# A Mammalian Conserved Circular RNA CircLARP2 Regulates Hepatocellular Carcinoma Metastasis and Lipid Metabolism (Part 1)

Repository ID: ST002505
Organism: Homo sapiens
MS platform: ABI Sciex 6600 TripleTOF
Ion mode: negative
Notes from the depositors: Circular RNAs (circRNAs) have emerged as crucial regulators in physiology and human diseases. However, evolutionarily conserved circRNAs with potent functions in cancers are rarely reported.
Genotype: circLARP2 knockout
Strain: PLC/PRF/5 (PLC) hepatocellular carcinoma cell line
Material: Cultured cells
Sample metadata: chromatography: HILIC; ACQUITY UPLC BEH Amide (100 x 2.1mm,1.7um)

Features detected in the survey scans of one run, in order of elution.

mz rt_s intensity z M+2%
224.8040 11 1.1e5 - -
213.0560 30 8.8e4 - -
305.0831 33 1.8e5 - -
209.8339 46 1.2e6 - -
401.0791 46 6.0e5 1 -
215.8687 46 3.8e5 - -
231.9321 46 3.6e5 - -
217.8659 46 2.7e5 - -
256.9952 46 1.9e5 - -
329.0315 47 5.3e5 1 -
285.0412 47 1.0e5 - -
217.0301 48 1.2e6 - -
252.0884 48 8.3e5 - -
302.0670 48 6.2e5 - -
267.0743 48 3.3e5 - -
212.8395 49 1.1e6 - -
295.9846 49 6.8e5 - -
220.0650 49 4.1e5 - -
240.9293 50 1.0e6 - -
261.0420 50 9.8e5 - -
230.9004 50 9.6e5 - -
295.0656 50 7.1e5 - -
306.0137 50 6.7e5 - -
490.8260 50 3.3e5 - -
243.0628 50 3.1e5 - -
236.0792 50 1.4e5 - -
390.8818 51 1.0e6 - -
308.9171 51 1.0e6 - -
510.8827 51 8.7e5 - -
458.8700 51 8.4e5 - -
526.8569 51 7.9e5 - -
594.8447 51 7.6e5 - -
254.9063 51 7.6e5 - -
578.8709 51 7.2e5 - -
245.0937 51 5.8e5 - -
392.8789 51 5.3e5 - -
568.8366 51 5.2e5 - -
214.0488 51 5.1e5 - -
312.0960 51 4.9e5 - -
452.0177 51 4.6e5 - -
324.8914 51 4.3e5 - -
254.0265 51 3.9e5 - -
264.0111 51 3.5e5 - -
370.0896 51 3.3e5 - -
652.8017 51 3.3e5 - -
256.9035 51 3.2e5 - -
206.0022 51 2.9e5 - -
286.0917 51 2.7e5 - -
379.9730 51 2.3e5 - -
226.0724 51 2.1e5 - -
720.7861 51 2.1e5 - -
584.8115 51 1.9e5 - -
254.0001 51 1.7e5 - -
694.7835 51 1.4e5 - -
520.9117 52 1.1e6 - -
232.0596 52 1.0e6 - -
216.0314 52 1.0e6 - -
604.8739 52 9.3e5 - -
402.0383 52 8.3e5 - -
384.0303 52 7.4e5 - -
310.1154 52 7.4e5 - -
264.0289 52 7.4e5 - -
588.8998 52 7.0e5 - -
270.0368 52 6.9e5 - -
339.0586 52 5.8e5 - -
225.0652 52 5.6e5 - -
334.0508 52 5.5e5 - -
342.0891 52 5.4e5 - -
672.8614 52 5.3e5 - -
688.8354 52 4.7e5 - -
322.0144 52 4.6e5 - -
418.0123 52 4.0e5 - -
436.0227 52 3.8e5 - -
756.8233 52 3.8e5 - -
368.0351 52 3.7e5 - -
553.9875 52 3.5e5 - -
338.0247 52 3.4e5 - -
542.8312 52 3.4e5 - -
338.8682 52 3.4e5 - -
538.0128 52 3.3e5 - -
360.9755 52 3.1e5 - -
528.8545 52 3.0e5 - -
474.8431 52 2.9e5 - -
287.0450 52 2.8e5 - -
292.9877 52 2.8e5 - -
467.9922 52 2.7e5 - -
400.0036 52 2.7e5 - -
352.0073 52 2.6e5 - -
740.8486 52 2.6e5 - -
406.8554 52 2.6e5 - -
300.0474 52 2.5e5 - -
746.7946 52 2.5e5 - -
457.9899 52 2.4e5 - -
402.9089 52 2.0e5 - -
520.0053 52 2.0e5 - -
228.0494 52 2.0e5 - -
334.9209 52 2.0e5 - -
321.1078 52 2.0e5 - -
236.0932 52 2.0e5 - -
612.8167 52 1.9e5 - -
